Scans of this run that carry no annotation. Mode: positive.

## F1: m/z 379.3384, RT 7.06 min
Peak;m/z;相対強度
1;107.969;5
2;179.106;9
3;209.112;12
4;211.126;5
5;219.216;4
6;223.131;40
7;224.133;7
8;228.952;4
9;247.128;9
10;249.145;7
11;250.159;8
12;261.143;7
13;267.198;6
14;271.158;5
15;279.159;43
16;280.161;7
17;292.106;5
18;300.787;6
19;308.143;5
20;309.206;7
21;377.230;100
22;377.298;6

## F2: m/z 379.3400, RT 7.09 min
Peak;m/z;相対強度
1;117.070;3
2;165.086;6
3;167.104;4
4;180.108;4
5;193.118;4
6;194.125;4
7;209.114;11
8;223.130;21
9;235.129;7
10;236.132;6
11;249.144;8
12;250.153;4
13;251.161;5
14;261.147;12
15;271.154;5
16;279.156;88
17;280.160;16
18;280.199;7
19;284.324;4
20;299.178;4
21;377.170;4
22;377.230;100

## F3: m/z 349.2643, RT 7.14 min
Peak;m/z;相対強度
1;100.990;39
2;105.065;38
3;125.875;49
4;167.104;37
5;171.044;33
6;172.847;42
7;187.152;41
8;219.033;35
9;220.937;33
10;254.127;41
11;261.182;46
12;270.312;58
13;270.928;45
14;301.253;38
15;307.267;33
16;309.224;42
17;317.220;39
18;329.146;35
19;329.669;54
20;331.851;37
21;347.181;47
22;347.221;100

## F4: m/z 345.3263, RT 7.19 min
Peak;m/z;相対強度
1;122.921;71
2;132.984;71
3;135.076;93
4;137.093;69
5;149.103;73
6;156.140;86
7;160.128;76
8;163.149;71
9;180.805;98
10;222.077;75
11;226.990;71
12;253.905;75
13;261.146;86
14;262.154;97
15;267.190;73
16;272.978;68
17;282.903;69
18;305.209;78
19;306.730;100
20;313.126;95
21;315.762;69
22;316.887;68

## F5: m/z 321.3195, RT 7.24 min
Peak;m/z;相対強度
1;84.074;17
2;107.977;15
3;118.017;15
4;152.952;18
5;175.056;17
6;193.084;100
7;210.894;16
8;214.021;17
9;215.032;16
10;221.108;15
11;231.842;16
12;245.214;21
13;255.846;19
14;264.990;16
15;282.130;18
16;282.899;23
17;298.056;16
18;302.670;15
19;305.206;23
20;312.901;15
21;319.196;26
22;319.223;47

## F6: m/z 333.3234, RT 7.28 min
Peak;m/z;相対強度
1;137.093;50
2;151.099;51
3;166.092;49
4;169.031;53
5;193.216;48
6;220.940;100
7;232.925;45
8;237.226;65
9;247.303;43
10;257.134;48
11;258.270;40
12;259.170;40
13;283.821;50
14;288.685;44
15;291.681;52
16;301.211;49
17;315.221;49
18;331.080;48
19;331.198;35
20;331.223;92
21;331.257;45

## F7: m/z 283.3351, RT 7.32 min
Peak;m/z;相対強度
1;95.082;51
2;127.146;40
3;136.054;65
4;137.130;47
5;139.074;100
6;151.017;41
7;239.244;41
8;248.243;51
9;251.208;59
10;267.160;41

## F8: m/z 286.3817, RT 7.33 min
Peak;m/z;相対強度
1;99.089;13
2;120.088;14
3;175.117;15
4;193.193;26
5;194.200;13
6;220.931;22
7;229.217;30
8;230.107;13
9;230.219;14
10;244.234;15
11;248.183;26
12;257.195;49
13;266.201;14
14;266.229;16
15;267.162;100
16;268.307;25
17;275.204;38
18;275.711;14
19;279.939;16
20;284.210;14
21;284.295;23
22;284.332;31

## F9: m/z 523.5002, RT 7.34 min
Peak;m/z;相対強度
1;101.060;3
2;163.004;3
3;177.002;3
4;185.133;3
5;273.179;100
6;274.182;16
7;277.097;3
8;285.170;3
9;292.116;3
10;295.209;4
11;299.188;4
12;349.256;4
13;363.190;3
14;386.278;3
15;395.328;4
16;412.842;3
17;426.237;4
18;435.227;4
19;483.347;4
20;499.386;4
21;516.416;4
22;521.346;4

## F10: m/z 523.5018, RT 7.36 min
Peak;m/z;相対強度
1;273.180;100
2;274.183;17

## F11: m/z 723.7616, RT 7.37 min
Peak;m/z;相対強度
1;267.162;88
2;268.163;19
3;273.178;28
4;274.178;9
5;285.173;90
6;286.179;13
7;303.184;60
8;304.188;10
9;409.148;10
10;475.272;6
11;495.371;100
12;496.375;24
13;497.372;12
14;499.359;7
15;513.383;84
16;514.383;16
17;531.393;15
18;591.362;13
19;653.324;16
20;654.345;10
21;655.350;7
22;721.409;6

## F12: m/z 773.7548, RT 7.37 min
Peak;m/z;相対強度
1;273.180;100
2;274.182;13
3;523.367;4
4;524.373;2

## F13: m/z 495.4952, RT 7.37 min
Peak;m/z;相対強度
1;137.161;10
2;171.109;12
3;226.950;16
4;229.216;10
5;267.163;100
6;268.162;11
7;273.178;13
8;275.206;10
9;285.174;95
10;286.179;27
11;303.183;71
12;304.186;11
13;321.189;13
14;362.292;26
15;371.303;44
16;371.800;48
17;380.304;20
18;380.802;23
19;381.817;10
20;382.305;10
21;382.808;11
22;384.196;10

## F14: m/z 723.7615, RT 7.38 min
Peak;m/z;相対強度
1;267.164;24
2;268.164;4
3;273.180;25
4;274.182;6
5;285.173;26
6;286.176;7
7;303.182;29
8;304.187;4
9;409.150;6
10;472.122;3
11;495.372;100
12;496.376;28
13;497.377;9
14;513.383;59
15;514.385;26
16;515.390;5
17;531.394;9
18;591.360;7
19;592.362;6
20;653.328;14
21;654.329;8
22;721.316;3

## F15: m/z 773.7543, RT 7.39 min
Peak;m/z;相対強度
1;273.179;100
2;274.183;20
3;276.185;2
4;291.192;3
5;292.186;2
6;314.209;3
7;523.370;10
8;525.382;2

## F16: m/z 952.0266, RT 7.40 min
Peak;m/z;相対強度
1;267.163;85
2;268.168;9
3;273.182;7
4;285.174;72
5;286.175;11
6;303.183;62
7;304.186;14
8;321.196;8
9;495.371;100
10;496.372;40
11;513.381;55
12;513.442;9
13;514.391;19
14;515.390;10
15;531.392;10
16;532.398;9
17;723.580;79
18;724.587;65
19;725.582;19
20;741.587;12
21;742.585;10
22;764.608;7

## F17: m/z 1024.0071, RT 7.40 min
Peak;m/z;相対強度
1;88.067;3
2;186.057;4
3;273.180;100
4;274.183;18
5;275.195;3
6;355.203;4
7;409.153;4
8;523.368;54
9;524.371;9
10;635.112;3
11;654.333;3
12;679.258;3
13;768.545;5
14;769.543;3
15;771.545;4
16;773.558;28
17;774.564;10
18;775.561;4
19;779.547;3
20;811.256;3
21;1019.763;5
22;1020.729;3

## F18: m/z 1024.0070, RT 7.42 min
Peak;m/z;相対強度
1;273.084;7
2;273.181;100
3;274.180;35
4;275.186;9
5;283.101;7
6;289.146;9
7;297.196;7
8;372.171;7
9;409.147;7
10;425.240;7
11;460.306;7
12;471.269;7
13;482.252;8
14;523.373;58
15;524.373;19
16;654.331;8
17;740.441;7
18;754.503;10
19;773.560;37
20;774.568;28
21;775.581;10
22;1019.732;10

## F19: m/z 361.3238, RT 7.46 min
Peak;m/z;相対強度
1;91.055;11
2;121.025;12
3;193.198;11
4;223.131;13
5;226.956;13
6;234.158;13
7;235.130;77
8;235.162;13
9;236.128;12
10;245.150;12
11;267.071;10
12;267.159;20
13;271.804;11
14;273.182;22
15;274.191;27
16;285.173;13
17;286.309;24
18;303.173;10
19;315.194;100
20;316.199;12
21;340.175;13
22;359.219;24

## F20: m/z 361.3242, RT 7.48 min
Peak;m/z;相対強度
1;114.987;13
2;133.060;30
3;147.115;14
4;223.128;11
5;234.159;83
6;235.128;44
7;247.141;12
8;250.156;19
9;263.160;16
10;275.161;68
11;275.995;12
12;276.160;16
13;286.307;19
14;288.202;14
15;303.189;18
16;315.190;100
17;316.196;21
18;317.193;12
19;322.938;12
20;343.227;21
21;345.169;17
22;359.217;33

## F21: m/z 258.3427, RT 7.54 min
Peak;m/z;相対強度
1;103.072;35
2;128.952;42
3;157.014;40
4;160.083;39
5;170.920;45
6;189.167;46
7;189.811;39
8;190.984;55
9;201.123;47
10;207.177;44
11;208.168;39
12;213.164;56
13;214.916;36
14;232.082;35
15;235.102;39
16;240.274;53
17;243.095;34
18;256.263;100
19;256.297;29

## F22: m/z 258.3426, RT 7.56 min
Peak;m/z;相対強度
1;109.104;46
2;135.118;30
3;150.013;38
4;151.112;30
5;160.905;34
6;161.132;34
7;171.070;39
8;175.972;47
9;179.105;38
10;204.105;45
11;207.170;32
12;214.904;36
13;216.948;35
14;219.096;30
15;222.994;37
16;226.188;34
17;239.201;34
18;240.270;26
19;241.092;45
20;241.261;39
21;256.265;100
22;256.298;50

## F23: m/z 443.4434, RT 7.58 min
Peak;m/z;相対強度
1;95.053;54
2;109.098;60
3;123.083;64
4;170.060;60
5;173.093;56
6;185.130;50
7;221.153;54
8;243.951;51
9;267.165;60
10;272.851;62
11;274.180;52
12;326.894;54
13;328.222;61
14;329.041;52
15;375.155;80
16;381.265;71
17;399.290;75
18;399.959;58
19;403.142;100
20;441.300;86
21;441.769;76
22;443.443;52

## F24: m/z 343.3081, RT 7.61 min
Peak;m/z;相対強度
1;153.129;37
2;165.127;33
3;179.065;37
4;201.080;33
5;234.169;47
6;273.051;36
7;273.181;100
8;273.235;49
9;274.181;47
10;275.189;37
11;280.139;33
12;285.173;36
13;286.313;39
14;291.108;33
15;291.189;35
16;303.179;79
17;304.137;34
18;313.729;37
19;324.090;37
20;327.207;37
21;340.968;35
22;341.264;82

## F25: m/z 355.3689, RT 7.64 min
Peak;m/z;相対強度
1;220.940;21
2;236.213;18
3;236.923;18
4;267.161;83
5;271.154;21
6;275.199;19
7;278.188;18
8;279.211;21
9;285.171;100
10;286.175;36
11;288.854;22
12;303.184;45
13;304.193;17
14;305.194;18
15;311.120;18
16;312.219;18
17;313.171;28
18;314.207;28
19;317.177;31
20;332.215;93
21;338.341;27
22;349.322;18

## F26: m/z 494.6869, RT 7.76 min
Peak;m/z;相対強度
1;100.076;64
2;149.067;67
3;178.116;57
4;193.192;48
5;202.058;58
6;226.952;95
7;229.208;53
8;247.228;79
9;265.141;46
10;272.328;51
11;283.285;51
12;288.920;60
13;290.114;47
14;303.188;96
15;371.801;100
16;379.190;53
17;380.306;99
18;380.799;54
19;381.304;59
20;447.041;46
21;479.259;49
22;491.259;54

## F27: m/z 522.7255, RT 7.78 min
Peak;m/z;相対強度
1;193.194;48
2;211.059;46
3;211.201;46
4;224.035;41
5;251.095;49
6;267.165;43
7;273.182;100
8;277.143;47
9;314.177;39
10;327.203;41
11;351.172;40
12;374.015;49
13;395.775;39
14;412.211;43
15;441.062;44
16;441.150;48
17;447.104;46
18;447.171;41
19;498.997;50
20;519.326;45
21;520.306;47
22;521.068;40

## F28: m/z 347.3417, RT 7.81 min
Peak;m/z;相対強度
1;97.991;39
2;151.102;41
3;160.915;40
4;170.909;45
5;210.072;44
6;230.862;40
7;235.118;40
8;261.147;38
9;262.061;41
10;266.931;49
11;267.163;61
12;285.177;82
13;286.778;44
14;287.031;44
15;298.122;45
16;301.937;46
17;303.187;100
18;313.130;51
19;343.186;42
20;345.107;42
21;345.207;45
22;345.235;86

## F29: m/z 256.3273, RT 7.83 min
Peak;m/z;相対強度
1;102.096;57
2;116.107;74
3;121.097;88
4;143.124;100
5;168.031;57
6;172.168;65
7;186.185;54
8;195.135;65
9;205.135;93
10;207.173;50
11;213.117;53
12;213.925;53
13;220.216;63
14;225.922;62

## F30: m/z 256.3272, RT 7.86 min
Peak;m/z;相対強度
1;97.103;65
2;158.153;88
3;163.151;100
4;167.913;73
5;177.129;83
6;181.118;58
7;181.159;60
8;184.973;60
9;193.997;75
10;214.216;88
11;229.088;75
12;237.186;62
13;240.264;63

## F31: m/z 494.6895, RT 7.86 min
Peak;m/z;相対強度
1;190.118;62
2;194.083;60
3;214.018;63
4;241.048;59
5;241.122;74
6;263.131;59
7;267.171;68
8;288.918;100
9;292.909;51
10;321.855;56
11;356.911;51
12;365.141;71
13;368.250;54
14;380.318;78
15;394.225;65
16;419.173;69
17;433.137;56
18;441.806;68
19;453.780;60
20;467.866;66
21;487.838;53
22;489.087;69

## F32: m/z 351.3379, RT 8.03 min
Peak;m/z;相対強度
1;149.093;28
2;165.087;7
3;179.105;8
4;208.142;14
5;209.113;9
6;221.116;9
7;223.126;14
8;237.143;8
9;249.145;100
10;250.148;16
11;267.159;12
12;274.183;7
13;277.178;13
14;279.229;7
15;291.209;8
16;312.163;8
17;313.186;9
18;333.238;17
19;334.259;13
20;342.343;7
21;349.184;20
22;349.270;10

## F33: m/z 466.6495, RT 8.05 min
Peak;m/z;相対強度
1;135.051;30
2;141.961;25
3;149.152;26
4;197.122;25
5;199.990;35
6;223.060;27
7;242.252;24
8;245.150;36
9;263.132;24
10;288.926;27
11;301.848;32
12;318.179;27
13;353.262;100
14;354.268;34
15;365.267;26
16;390.804;26
17;394.218;26
18;404.668;24
19;408.282;31
20;421.139;27
21;433.258;26
22;464.274;24

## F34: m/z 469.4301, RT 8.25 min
Peak;m/z;相対強度
1;152.945;9
2;171.141;7
3;196.121;8
4;200.951;7
5;242.286;8
6;355.192;7
7;355.241;10
8;373.193;10
9;403.141;8
10;412.863;14
11;416.887;8
12;424.760;8
13;433.022;10
14;448.031;8
15;448.102;8
16;449.312;8
17;466.535;100
18;467.235;8
19;467.267;10
20;467.293;14
21;467.537;82
22;467.803;20

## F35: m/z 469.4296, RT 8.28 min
Peak;m/z;相対強度
1;144.100;9
2;187.085;9
3;216.011;9
4;242.288;8
5;336.234;8
6;341.177;9
7;343.198;8
8;357.111;10
9;357.250;8
10;360.042;8
11;361.221;10
12;385.172;8
13;396.702;10
14;406.760;11
15;413.784;9
16;422.823;9
17;423.879;9
18;466.534;79
19;466.826;11
20;467.289;10
21;467.330;12
22;467.534;100

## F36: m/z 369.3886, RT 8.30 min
Peak;m/z;相対強度
1;147.038;48
2;175.112;42
3;179.070;42
4;211.062;41
5;220.939;42
6;265.181;44
7;268.027;37
8;297.065;39
9;299.199;38
10;307.875;35
11;314.341;42
12;323.839;39
13;324.330;39
14;325.244;43
15;327.110;38
16;327.231;100
17;328.239;63
18;345.246;52
19;347.249;38
20;350.263;41
21;352.149;44
22;367.220;36

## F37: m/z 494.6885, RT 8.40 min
Peak;m/z;相対強度
1;181.028;50
2;220.928;45
3;226.958;69
4;250.291;46
5;270.326;41
6;271.069;50
7;279.154;59
8;288.920;100
9;350.893;55
10;383.222;47
11;384.193;65
12;385.282;71
13;405.165;51
14;417.163;44
15;452.197;45
16;468.276;55
17;474.518;56
18;492.562;70

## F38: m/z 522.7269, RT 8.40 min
Peak;m/z;相対強度
1;128.957;56
2;257.967;49
3;272.072;59
4;289.081;61
5;300.139;48
6;392.107;49
7;392.753;71
8;413.158;52
9;413.251;47
10;440.381;60
11;455.172;59
12;461.322;49
13;468.534;100
14;498.509;88
15;499.091;65
16;502.770;49
17;520.586;56
18;521.175;51

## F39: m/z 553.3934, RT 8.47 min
Peak;m/z;相対強度
1;129.042;86
2;135.048;74
3;156.043;74
4;226.952;88
5;227.239;67
6;228.997;76
7;264.929;71
8;349.704;83
9;362.928;72
10;382.295;67
11;407.820;72
12;458.263;69
13;477.030;71
14;485.275;83
15;488.906;69
16;496.676;100
17;535.299;69
18;539.519;95
19;550.341;67
20;550.630;98
21;551.345;91
22;551.452;67

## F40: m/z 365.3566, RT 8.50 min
Peak;m/z;相対強度
1;111.130;7
2;138.064;7
3;149.092;21
4;158.962;13
5;167.107;7
6;193.124;7
7;217.238;7
8;219.131;7
9;222.160;21
10;234.154;7
11;237.147;19
12;256.040;7
13;263.162;100
14;264.163;27
15;265.188;9
16;266.179;9
17;291.190;11
18;305.210;7
19;314.040;8
20;347.249;14
21;348.260;10
22;361.191;9

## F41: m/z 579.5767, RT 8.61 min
Peak;m/z;相対強度
1;144.073;7
2;147.961;9
3;151.110;7
4;176.046;10
5;221.121;6
6;222.234;8
7;242.013;8
8;267.139;7
9;270.081;8
10;301.174;15
11;301.210;100
12;301.675;7
13;302.183;7
14;302.213;26
15;303.208;6
16;303.735;7
17;348.003;7
18;421.233;7
19;483.497;8
20;524.499;7
21;554.453;7
22;574.462;8

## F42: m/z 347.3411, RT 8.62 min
Peak;m/z;相対強度
1;136.979;15
2;155.009;18
3;157.166;19
4;166.077;18
5;219.131;15
6;221.227;14
7;239.232;16
8;253.003;13
9;277.177;17
10;278.138;19
11;295.192;28
12;299.178;20
13;301.210;100
14;302.225;27
15;304.206;20
16;315.169;13
17;322.205;15
18;335.209;17
19;345.164;17
20;345.198;24
21;345.240;50
22;345.291;15

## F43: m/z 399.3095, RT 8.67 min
Peak;m/z;相対強度
1;117.984;57
2;130.087;71
3;141.958;60
4;144.932;54
5;151.070;66
6;156.143;75
7;247.085;68
8;253.139;69
9;259.202;65
10;262.922;71
11;265.973;82
12;283.268;90
13;288.915;63
14;315.208;81
15;321.217;59
16;323.270;63
17;333.961;65
18;346.212;60
19;382.364;87
20;396.801;65
21;397.156;68
22;399.305;100

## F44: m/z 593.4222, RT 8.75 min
Peak;m/z;相対強度
1;232.128;38
2;263.125;42
3;288.926;54
4;318.868;43
5;442.890;36
6;443.339;38
7;446.210;61
8;454.820;41
9;457.016;37
10;462.235;62
11;505.230;57
12;533.252;100
13;534.246;55
14;535.778;50
15;547.275;36
16;573.518;44
17;576.366;40
18;588.689;37
19;591.202;37
20;591.366;64
21;591.431;38
22;591.872;44

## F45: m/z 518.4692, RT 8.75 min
Peak;m/z;相対強度
1;242.924;28
2;268.308;28
3;288.919;24
4;304.203;27
5;333.191;27
6;383.222;27
7;422.128;34
8;468.207;22
9;515.357;36
10;515.386;51
11;516.392;100
12;516.501;26
13;516.813;23

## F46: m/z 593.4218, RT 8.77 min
Peak;m/z;相対強度
1;129.994;59
2;158.970;59
3;176.934;49
4;226.967;48
5;313.215;50
6;344.249;61
7;388.849;49
8;398.897;51
9;432.227;49
10;461.230;51
11;463.697;51
12;494.560;83
13;533.247;100
14;534.256;50
15;535.281;50
16;553.464;53
17;562.393;53
18;566.279;54
19;591.187;56
20;591.360;89
21;591.437;57
22;591.898;50

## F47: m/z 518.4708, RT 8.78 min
Peak;m/z;相対強度
1;226.952;38
2;229.088;44
3;301.205;36
4;312.888;29
5;417.269;33
6;418.180;30
7;454.149;29
8;468.026;29
9;476.127;37
10;497.373;28
11;502.279;44
12;504.221;29
13;515.357;100
14;515.399;60
15;516.354;57
16;516.390;60
17;516.428;57

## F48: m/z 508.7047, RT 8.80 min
Peak;m/z;相対強度
1;136.091;71
2;172.973;60
3;200.864;54
4;209.934;100
5;227.846;54
6;256.257;59
7;256.296;54
8;284.293;100
9;288.921;65
10;375.272;68
11;402.710;59
12;425.146;57
13;432.215;69
14;438.172;57
15;439.147;93
16;441.171;68
17;441.251;57
18;441.368;59
19;488.239;54
20;489.585;74
21;493.397;56
22;506.561;57

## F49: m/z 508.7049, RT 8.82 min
Peak;m/z;相対強度
1;95.047;66
2;211.213;64
3;225.937;63
4;226.946;60
5;256.305;81
6;259.802;60
7;269.284;82
8;284.293;64
9;314.220;70
10;326.938;66
11;331.889;70
12;359.975;67
13;366.078;66
14;373.928;60
15;392.179;75
16;432.828;78
17;434.357;75
18;452.782;61
19;474.328;81
20;499.844;75
21;500.832;87
22;506.279;100

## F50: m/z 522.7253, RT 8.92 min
Peak;m/z;相対強度
1;180.977;64
2;184.891;46
3;193.046;50
4;204.780;37
5;228.234;39
6;258.246;43
7;270.088;53
8;270.314;100
9;273.878;49
10;275.160;37
11;299.189;36
12;301.202;44
13;302.225;48
14;325.016;50
15;356.785;44
16;360.825;40
17;442.299;40
18;520.579;55
19;521.143;50

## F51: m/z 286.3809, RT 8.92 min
Peak;m/z;相対強度
1;63.045;14
2;112.120;12
3;216.925;13
4;220.933;11
5;268.300;14
6;270.274;11
7;284.127;15
8;284.295;100

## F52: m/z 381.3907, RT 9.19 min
Peak;m/z;相対強度
1;107.966;93
2;127.005;49
3;128.957;53
4;135.049;55
5;158.892;53
6;158.960;54
7;226.952;61
8;247.915;57
9;252.987;54
10;268.061;50
11;269.865;59
12;275.933;51
13;295.193;62
14;301.140;100
15;301.212;50
16;301.886;53
17;303.284;50
18;313.173;53
19;313.286;70
20;329.688;61
21;331.226;59
22;376.051;78

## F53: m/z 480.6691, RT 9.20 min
Peak;m/z;相対強度
1;102.077;85
2;121.036;70
3;148.003;100
4;186.976;98
5;228.267;98
6;245.144;85
7;254.147;65
8;256.260;74
9;258.278;74
10;312.002;70
11;339.163;87
12;344.324;67
13;346.054;91
14;381.310;85
15;403.133;83
16;409.691;70
17;413.174;67
18;441.297;67
19;441.330;65
20;443.265;87
21;477.324;82
22;478.532;78

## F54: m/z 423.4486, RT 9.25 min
Peak;m/z;相対強度
1;122.054;56
2;153.055;58
3;165.017;58
4;217.940;58
5;220.928;55
6;262.877;59
7;271.217;70
8;307.157;58
9;330.943;54
10;335.880;54
11;339.236;83
12;350.889;62
13;355.147;54
14;357.152;54
15;357.870;55
16;360.288;65
17;360.965;54
18;382.299;54
19;404.408;55
20;409.168;63
21;420.433;62
22;421.229;100

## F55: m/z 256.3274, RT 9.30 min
Peak;m/z;相対強度
1;97.099;47
2;103.074;57
3;112.120;55
4;129.962;55
5;136.117;61
6;165.160;55
7;178.985;49
8;180.990;47
9;189.164;53
10;191.173;51
11;201.115;53
12;202.868;55
13;208.935;60
14;209.038;49
15;210.101;61
16;213.137;63
17;216.916;53
18;231.048;48
19;238.255;64
20;253.906;100
21;254.172;56

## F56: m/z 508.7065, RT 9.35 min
Peak;m/z;相対強度
1;123.111;69
2;157.124;69
3;177.042;81
4;205.980;78
5;220.937;70
6;226.952;69
7;228.859;85
8;282.281;70
9;298.311;89
10;306.901;81
11;366.908;69
12;383.335;80
13;387.123;70
14;390.781;100
15;397.365;76
16;424.132;91
17;429.312;70
18;479.276;81
19;481.286;93
20;487.843;76
21;500.889;74
22;501.834;78

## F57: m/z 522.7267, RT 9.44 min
Peak;m/z;相対強度
1;107.084;40
2;158.960;41
3;260.171;39
4;268.300;38
5;270.313;100
6;271.316;74
7;272.089;59
8;280.119;34
9;330.255;53
10;362.970;48
11;363.167;41
12;388.314;33
13;411.009;36
14;418.245;38
15;430.265;35
16;461.964;36
17;479.273;32
18;480.277;36
19;519.812;33
20;520.306;35
21;520.575;51

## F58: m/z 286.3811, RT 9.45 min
Peak;m/z;相対強度
1;151.920;41
2;158.962;32
3;256.792;30
4;268.297;33
5;284.303;100

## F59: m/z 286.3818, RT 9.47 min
Peak;m/z;相対強度
1;215.877;34
2;243.222;35
3;266.132;39
4;268.298;35
5;279.746;35
6;284.126;45
7;284.294;100

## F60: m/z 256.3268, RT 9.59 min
Peak;m/z;相対強度
1;97.107;65
2;98.096;81
3;109.103;67
4;133.097;75
5;206.757;100
6;214.114;81
7;237.181;68
8;238.258;75
9;240.141;97

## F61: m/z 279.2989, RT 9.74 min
Peak;m/z;相対強度
1;102.089;13
2;139.114;17
3;152.168;14
4;156.885;10
5;167.112;12
6;212.113;16
7;263.022;13
8;277.011;16
9;277.142;32
10;277.177;100

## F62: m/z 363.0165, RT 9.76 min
Peak;m/z;相対強度
1;158.964;57
2;160.971;8
3;166.187;14
4;185.011;13
5;194.161;9
6;209.110;9
7;226.951;100
8;227.955;8
9;228.949;9
10;258.220;10
11;273.203;8
12;286.309;18
13;305.078;9
14;307.149;9
15;315.243;10
16;318.779;13
17;320.248;10
18;324.112;8
19;342.885;10
20;346.683;13
21;348.320;14
22;361.238;9

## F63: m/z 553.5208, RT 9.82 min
Peak;m/z;相対強度
1;173.159;38
2;177.106;39
3;199.192;43
4;209.145;38
5;221.135;41
6;226.955;49
7;239.081;45
8;272.194;36
9;287.173;62
10;306.895;38
11;352.893;38
12;430.925;47
13;441.303;51
14;514.982;33
15;516.523;35
16;530.637;54
17;537.506;45
18;538.420;33
19;544.392;37
20;550.495;33
21;550.626;100
22;551.631;64

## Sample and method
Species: Cyanobacteria
MS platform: maXis
Preparation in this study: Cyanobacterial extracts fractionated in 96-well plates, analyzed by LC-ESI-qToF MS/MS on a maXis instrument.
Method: LC-ESI-qToF MS/MS, maXis
Title: Cyanobacteria
